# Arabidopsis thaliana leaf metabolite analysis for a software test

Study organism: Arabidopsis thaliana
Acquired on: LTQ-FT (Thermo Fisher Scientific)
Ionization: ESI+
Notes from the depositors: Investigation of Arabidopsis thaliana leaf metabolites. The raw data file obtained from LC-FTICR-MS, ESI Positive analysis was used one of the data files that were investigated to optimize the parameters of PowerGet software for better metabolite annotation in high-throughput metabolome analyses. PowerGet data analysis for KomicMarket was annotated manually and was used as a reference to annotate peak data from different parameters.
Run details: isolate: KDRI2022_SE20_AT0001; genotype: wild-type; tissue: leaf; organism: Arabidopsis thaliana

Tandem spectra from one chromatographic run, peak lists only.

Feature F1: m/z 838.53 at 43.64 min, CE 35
331.23  11.33
385.20  11.52
410.92  18.49
426.29  14.66
491.85  15.56
526.54  12.54
531.39  9.04
533.32  55.42
546.06  9.68
547.29  27.98
552.39  11.47
553.69  100.00
554.34  17.99
565.79  8.70
583.46  21.35
629.83  8.81
637.31  16.94
640.59  20.20
641.19  20.75
647.58  14.47
683.33  11.93
715.66  16.96
722.58  9.08
752.43  28.61
779.16  16.87
804.56  24.19
806.41  56.54
820.99  15.77

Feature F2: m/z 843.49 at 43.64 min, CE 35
533.27  100.00
551.26  95.65
681.36  4.21
773.35  4.87

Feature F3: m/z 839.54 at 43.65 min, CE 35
452.02  5.91
491.15  4.90
533.31  100.00
547.29  41.21
677.39  7.32
708.82  9.69
709.43  5.40

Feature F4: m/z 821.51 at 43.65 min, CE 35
509.30  31.10
510.89  17.16
536.01  26.98
543.45  38.26
553.51  37.30
605.82  21.62
618.83  26.86
623.35  57.42
659.33  100.00
660.21  47.85
668.66  96.53
680.32  30.13
682.53  54.59
707.88  27.20
724.95  20.83
733.41  37.38
739.16  42.43
748.26  16.56
757.40  28.12
770.93  22.17
778.25  23.82
799.21  59.52
803.24  29.49
804.26  58.35
808.47  27.49
809.90  45.07
812.35  44.68
812.99  98.39

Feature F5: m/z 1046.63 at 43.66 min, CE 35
349.50  35.35
484.98  42.43
512.06  26.73
623.43  37.06
627.47  39.62
687.44  25.78
695.50  36.01
763.87  37.62
766.16  26.93
932.40  36.72
936.36  100.00
987.76  15.34
1014.36  30.91

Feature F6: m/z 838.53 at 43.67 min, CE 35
426.72  8.25
428.20  9.42
430.36  14.47
436.08  9.78
481.73  13.35
493.08  8.44
523.01  7.55
533.24  100.00
545.39  8.70
547.14  36.84
553.28  24.68
570.59  7.71
586.44  11.90
623.15  7.73
639.84  15.16
657.43  8.11
661.42  9.00
676.32  11.22
701.04  25.42
719.59  8.83
745.55  13.67
768.32  8.54
778.33  26.27
790.56  8.37
816.20  16.56
820.72  25.02
821.37  14.66
825.67  14.47

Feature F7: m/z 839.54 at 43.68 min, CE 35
533.36  100.00
547.22  38.65

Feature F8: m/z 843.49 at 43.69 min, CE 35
533.26  69.73
551.23  100.00
773.38  4.69

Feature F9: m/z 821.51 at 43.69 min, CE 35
331.40  12.15
349.22  16.69
478.34  16.91
483.33  12.45
509.52  13.61
511.12  32.42
543.29  18.05
551.23  18.58
552.39  13.50
568.84  23.49
622.78  12.45
641.37  32.13
658.59  14.55
668.47  100.00
673.03  15.28
676.99  28.08
682.49  63.92
693.16  12.21
701.96  27.78
726.83  13.44
730.17  12.68
734.40  26.32
790.37  15.66
791.90  17.29
803.60  30.83
804.31  30.64
805.06  59.18
812.74  98.00

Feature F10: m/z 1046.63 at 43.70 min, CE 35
717.71  70.41
738.10  85.30
747.57  64.50
841.69  94.48
906.83  100.00
932.88  34.91
987.78  28.69

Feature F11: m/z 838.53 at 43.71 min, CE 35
281.23  4.91
385.12  5.00
429.54  6.29
467.24  4.63
533.19  100.00
533.98  9.86
547.42  55.18
553.62  5.27
594.23  4.39
636.01  5.67
637.23  4.76
641.47  5.00
653.48  8.02
659.21  10.89
677.50  4.80
694.40  4.93
734.71  4.85
750.01  12.84
767.54  4.46
778.60  17.81
785.42  4.53
793.72  10.21
797.49  6.93
820.42  14.48

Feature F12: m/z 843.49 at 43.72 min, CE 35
533.27  67.72
551.27  100.00

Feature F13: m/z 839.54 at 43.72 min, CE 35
533.23  100.00
534.28  6.26
547.23  45.90

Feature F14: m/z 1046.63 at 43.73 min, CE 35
370.31  73.93
818.38  75.68
988.01  100.00

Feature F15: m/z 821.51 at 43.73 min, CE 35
396.22  21.92
421.30  22.30
432.37  24.93
449.36  30.47
478.30  29.76
479.38  23.43
511.39  61.04
596.41  33.69
614.30  21.83
623.25  31.57
640.47  33.89
641.26  58.98
648.23  41.02
659.49  45.31
668.14  37.30
669.11  49.07
677.05  21.89
682.42  100.00
683.21  41.89
691.40  27.71
725.17  32.91
733.34  25.10
738.72  61.38
763.64  24.68
803.67  55.27
804.49  51.95
812.54  68.55
813.35  40.77

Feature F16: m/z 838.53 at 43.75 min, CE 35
533.23  100.00
547.30  63.33
553.49  6.06
641.07  19.76
658.56  5.36
659.36  4.86
697.64  4.84
750.47  6.15
778.39  6.27
785.19  9.41
802.77  6.79
805.60  6.27
819.52  4.50

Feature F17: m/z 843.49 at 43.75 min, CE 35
533.21  56.54
551.27  100.00
773.35  4.96

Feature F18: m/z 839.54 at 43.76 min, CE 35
533.24  100.00
534.24  4.94
547.17  31.03

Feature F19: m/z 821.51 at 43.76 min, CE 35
396.19  13.20
478.18  16.63
509.15  13.65
511.24  27.22
577.52  14.33
584.36  11.18
596.31  11.73
622.65  14.01
641.34  29.00
648.30  17.00
659.65  17.55
677.03  10.78
682.42  50.44
702.19  11.82
712.45  13.70
717.15  12.61
733.85  12.21
747.40  17.36
748.19  10.98
757.11  12.25
771.73  17.80
790.68  25.83
792.12  31.35
798.98  11.07
803.75  42.60
804.54  46.68
812.84  100.00
813.46  21.33

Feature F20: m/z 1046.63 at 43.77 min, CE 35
343.64  57.18
375.07  42.33
548.96  49.12
744.31  93.55
768.57  47.19
885.73  57.86
919.15  25.78
920.27  65.77
955.98  72.46
987.52  100.00

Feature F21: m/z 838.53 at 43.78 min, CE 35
533.33  100.00
547.16  38.79

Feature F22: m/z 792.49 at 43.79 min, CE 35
296.29  11.24
440.43  11.02
467.23  13.51
489.85  10.96
499.20  11.40
500.35  12.19
504.15  20.00
537.51  12.43
545.21  14.09
565.49  22.06
567.14  16.43
568.52  11.29
592.39  21.66
595.38  16.25
613.08  100.00
630.37  15.95
638.51  15.87
651.54  18.74
673.53  18.90
695.62  12.95
704.07  16.93
705.60  11.02
722.26  15.08
731.11  24.71
756.42  11.07
760.02  19.21
763.49  21.88
774.61  54.74

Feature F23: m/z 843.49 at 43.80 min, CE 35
533.23  66.50
534.27  6.01
550.61  7.40
551.24  100.00

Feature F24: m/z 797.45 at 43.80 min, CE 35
505.21  100.00
533.23  44.04

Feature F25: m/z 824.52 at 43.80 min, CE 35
430.23  6.08
531.23  89.65
532.23  36.67
533.25  100.00
534.23  31.84
661.42  9.74
662.27  5.71
789.22  4.43
806.33  30.03

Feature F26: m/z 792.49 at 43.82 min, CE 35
275.28  8.72
337.51  13.13
347.80  17.21
349.34  11.53
389.37  24.41
493.21  18.75
515.60  10.61
517.49  7.91
519.43  7.84
565.39  8.76
566.67  11.81
568.02  18.14
579.43  16.39
591.45  31.67
592.21  24.40
595.24  27.83
611.52  8.28
613.15  100.00
619.74  14.60
640.47  8.55
651.40  12.41
732.23  17.30
735.69  8.86
749.89  11.40
757.44  12.41
760.14  35.62
774.38  37.04
775.01  10.35

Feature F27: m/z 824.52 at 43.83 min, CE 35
531.17  80.27
532.27  30.49
533.30  100.00
534.26  28.44
595.31  9.22
613.25  9.78
661.28  5.21
805.77  4.46
806.43  16.55

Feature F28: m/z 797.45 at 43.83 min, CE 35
505.21  100.00
506.18  4.14
533.25  46.12

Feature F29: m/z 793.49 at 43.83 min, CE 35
229.04  17.15
331.31  58.50
347.65  18.21
349.66  32.42
469.35  17.44
494.24  17.68
497.21  30.66
521.26  27.17
546.30  25.27
551.22  37.43
565.38  45.61
567.04  37.45
595.39  22.95
604.10  21.11
609.55  24.72
613.47  37.40
622.97  12.77
631.14  100.00
645.21  24.84
663.06  59.72
674.57  17.60
677.39  40.65
681.66  59.33
695.39  46.80
712.36  22.49
743.06  15.11
781.08  51.66
782.45  23.77

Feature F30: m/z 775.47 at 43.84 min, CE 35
275.37  16.35
355.25  13.43
454.33  12.08
455.41  11.27
465.16  47.41
472.47  15.31
483.05  11.45
497.20  20.65
501.06  9.43
518.56  47.80
519.47  24.58
533.25  29.08
537.51  13.01
539.16  18.98
551.37  52.88
555.54  9.36
567.37  9.80
595.47  69.92
611.65  10.02
613.23  100.00
628.32  11.95
634.83  8.81
639.12  13.02
665.64  15.36
694.96  9.95
703.53  13.15
730.86  10.93
757.39  33.23

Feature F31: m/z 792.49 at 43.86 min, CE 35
321.31  13.29
331.24  8.67
384.53  9.89
404.37  20.54
422.16  18.96
440.33  17.21
473.33  11.36
483.20  19.92
500.24  39.45
518.36  56.69
551.84  11.82
565.34  19.56
566.37  39.60
592.18  9.23
594.97  8.61
598.45  14.87
613.17  100.00
630.50  24.28
651.49  8.58
669.80  13.13
723.31  14.56
733.56  11.76
746.32  18.79
757.16  18.12
760.19  10.53
764.21  12.19
774.36  86.57
775.03  13.88

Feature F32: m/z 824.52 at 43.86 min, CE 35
275.25  4.58
531.19  100.00
532.37  47.97
533.29  95.26
534.35  29.52
613.26  11.63
645.37  5.44
661.46  4.74
743.61  5.53
806.44  19.74

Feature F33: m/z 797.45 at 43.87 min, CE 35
505.16  100.00
533.26  46.34

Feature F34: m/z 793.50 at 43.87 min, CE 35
313.16  11.68
315.38  12.55
337.30  8.39
349.15  8.50
441.60  5.91
450.86  9.30
455.32  10.71
469.25  14.23
481.13  10.20
493.68  12.66
509.87  7.86
541.47  5.86
565.42  12.38
566.98  5.70
591.31  5.70
592.49  9.30
627.26  14.61
643.05  8.03
649.19  14.65
681.50  100.00
682.11  5.94
715.27  8.20
719.50  9.55
734.48  12.23
737.32  9.14
747.44  11.87
763.27  10.46
775.58  9.85

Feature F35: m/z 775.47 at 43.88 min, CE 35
321.42  5.74
415.44  5.72
465.13  47.31
466.27  11.36
487.26  8.62
497.48  5.15
518.38  18.23
519.44  23.82
521.46  4.90
551.25  34.59
577.54  9.97
595.33  48.29
613.33  100.00
625.22  12.48
633.70  9.91
637.60  9.18
645.52  5.64
647.20  5.11
648.29  7.66
663.51  7.15
677.54  12.66
687.35  11.72
689.56  13.44
721.37  13.39
730.75  5.40
739.90  11.78
743.10  7.23
757.33  46.92

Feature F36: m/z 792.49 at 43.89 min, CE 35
237.28  15.99
349.26  14.75
350.35  19.19
403.05  19.17
411.14  25.02
412.15  18.71
429.92  26.98
435.40  20.08
445.84  23.02
465.38  47.97
481.20  22.79
500.56  16.46
508.24  16.86
553.48  28.64
556.01  19.43
579.29  39.14
588.44  15.72
592.21  28.86
595.37  20.67
598.26  31.79
602.38  15.08
612.42  19.38
613.32  50.73
651.40  70.65
680.40  100.00
723.58  26.03
764.40  20.47
774.44  40.82

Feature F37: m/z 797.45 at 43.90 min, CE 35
505.23  100.00
533.23  54.83

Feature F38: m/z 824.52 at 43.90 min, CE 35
353.22  4.52
389.17  5.31
459.27  8.33
477.34  8.29
493.30  12.24
531.25  100.00
532.37  71.63
533.31  77.64
534.33  41.43
571.55  5.92
595.46  10.50
613.07  47.02
634.87  4.93
643.36  4.79
644.53  9.86
661.47  7.14
693.48  5.36
724.18  5.49
750.23  4.09
751.06  4.06
779.57  6.10
805.64  12.21
806.36  36.30
806.96  6.33

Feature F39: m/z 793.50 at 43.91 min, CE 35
265.21  39.84
275.42  12.59
287.30  38.38
407.05  10.31
458.55  18.98
485.65  10.83
492.28  11.33
493.37  20.00
512.42  23.80
525.64  13.43
553.17  29.32
565.52  90.53
566.51  45.61
569.19  18.60
623.39  10.39
637.12  13.59
639.30  10.34
663.58  19.68
673.73  18.46
677.52  11.98
681.72  100.00
690.91  11.90
707.35  23.88
709.81  10.87
734.64  19.12
762.54  19.49
763.57  10.83
775.77  26.71

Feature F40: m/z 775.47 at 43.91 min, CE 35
265.15  6.29
293.12  19.42
321.34  8.48
379.35  8.37
383.47  6.70
393.27  8.86
439.29  6.78
451.41  6.28
465.18  77.88
477.20  6.82
487.54  17.25
493.51  9.11
515.33  7.39
519.38  34.23
535.58  6.05
551.19  35.91
582.08  9.63
595.41  54.49
613.32  100.00
625.40  8.30
648.09  10.68
673.63  7.32
677.29  48.88
730.91  18.08
731.82  11.61
738.97  7.64
757.38  42.53
758.46  20.75

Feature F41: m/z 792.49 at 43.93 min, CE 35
271.24  38.43
284.68  33.35
377.40  52.15
387.54  28.10
457.28  29.10
465.20  39.06
495.32  39.09
500.58  34.79
508.33  26.37
525.58  78.86
527.56  20.51
540.39  30.03
548.49  31.96
552.37  28.03
567.24  39.36
582.45  50.24
594.35  36.79
612.99  42.55
637.04  73.78
651.64  31.86
694.49  68.41
708.36  23.17
733.50  53.71
742.39  54.39
746.15  42.48
756.46  83.11
773.56  31.10
774.71  100.00

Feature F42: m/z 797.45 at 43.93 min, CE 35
505.24  100.00
533.21  61.87

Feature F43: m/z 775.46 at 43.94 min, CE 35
251.11  9.99
275.49  8.37
321.50  10.82
337.64  10.90
342.29  7.21
343.17  11.19
349.41  17.68
377.69  13.42
380.20  7.09
465.21  100.00
472.21  9.38
483.35  11.69
485.15  13.94
513.20  7.90
518.41  11.93
519.34  62.89
531.34  12.76
551.33  34.11
595.08  39.14
595.70  18.84
603.15  9.05
613.25  99.76
634.90  22.55
675.20  10.01
677.46  25.17
688.38  11.65
715.24  12.60
757.30  24.30

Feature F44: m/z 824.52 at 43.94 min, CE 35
302.78  5.97
371.48  8.03
389.27  15.84
407.23  9.11
423.79  6.73
440.36  6.47
459.22  8.00
475.22  5.37
493.24  23.02
531.25  81.25
532.38  41.94
533.32  100.00
534.34  45.07
571.22  5.63
572.19  5.91
595.28  26.27
605.26  4.97
613.24  57.03
627.38  5.15
629.30  6.11
641.39  5.46
644.51  14.83
645.21  13.44
693.20  6.79
724.39  5.29
750.19  5.65
797.17  11.80
806.32  51.90

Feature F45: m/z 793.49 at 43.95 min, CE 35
303.31  10.31
343.21  27.69
467.22  13.35
469.26  33.67
493.23  5.32
501.31  9.86
517.32  15.52
564.96  10.25
566.16  31.23
567.17  9.26
593.90  6.37
595.65  6.02
613.45  13.39
661.40  20.03
677.24  17.31
681.32  100.00
681.95  12.99
695.15  22.52
707.43  6.49
718.94  19.09
722.55  29.79
760.35  8.21
761.19  21.09
772.41  20.08
775.49  53.22
781.36  4.98
782.71  14.43
783.79  8.47

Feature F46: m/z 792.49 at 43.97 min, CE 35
258.21  10.23
263.20  15.44
320.90  22.16
367.23  12.62
410.43  6.52
466.21  10.22
510.36  9.05
517.50  7.96
523.57  9.15
566.36  12.83
567.36  14.61
577.25  18.13
595.01  31.49
608.13  28.17
612.95  100.00
613.72  11.74
617.31  18.21
622.50  9.99
629.76  27.20
651.24  13.24
657.31  10.88
680.69  7.67
694.38  9.06
706.67  6.51
756.48  11.26
770.47  22.83
773.57  24.33
774.61  60.55

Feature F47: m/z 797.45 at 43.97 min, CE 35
505.19  100.00
533.29  73.63

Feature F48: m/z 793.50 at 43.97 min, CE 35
349.12  14.78
355.01  16.76
387.17  11.44
403.39  16.24
451.10  15.25
467.36  24.89
469.05  31.47
481.30  30.88
494.53  16.81
565.39  22.83
567.21  51.71
595.36  17.41
613.38  100.00
621.18  11.94
625.34  35.18
639.61  15.23
656.68  10.21
661.06  14.01
665.19  20.80
681.46  98.14
695.54  71.68
705.05  11.35
709.74  19.87
724.25  15.39
757.37  28.83
761.27  30.18
765.29  21.34
775.52  50.00

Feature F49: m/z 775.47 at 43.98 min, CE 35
349.26  23.06
393.48  22.44
403.45  10.78
445.12  11.68
453.20  18.20
454.19  11.29
463.23  11.69
465.27  80.86
472.41  19.54
477.13  13.24
493.06  16.85
518.23  29.86
519.33  70.41
527.15  25.81
531.28  33.11
535.39  11.63
551.38  51.81
591.43  24.57
595.21  47.07
603.83  23.78
613.27  100.00
619.54  13.24
637.28  13.27
655.49  35.33
677.50  37.87
718.48  12.15
739.41  13.26
757.53  45.83

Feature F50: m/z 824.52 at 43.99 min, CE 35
459.26  9.12
493.40  5.35
531.32  27.88
532.51  8.54
533.26  48.78
534.23  9.88
595.35  23.02
613.12  100.00
627.29  5.92
643.85  5.56
644.89  23.58
661.62  4.72
662.63  4.48
747.34  7.03
774.89  6.10
788.98  4.51
805.35  4.05
806.32  17.42

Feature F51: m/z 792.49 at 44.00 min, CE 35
368.44  20.78
423.79  29.66
465.29  17.82
466.50  23.84
490.61  26.12
493.29  22.20
518.19  32.08
528.09  19.26
536.44  94.24
550.35  18.42
554.01  100.00
577.26  23.85
592.29  39.87
613.20  21.45
624.81  39.43
627.46  47.97
630.28  40.60
651.47  37.94
657.09  15.76
696.03  52.15
710.98  57.96
719.70  34.38
731.99  32.18
732.80  28.47
759.93  56.64
764.77  19.01
774.60  53.17
787.66  30.40
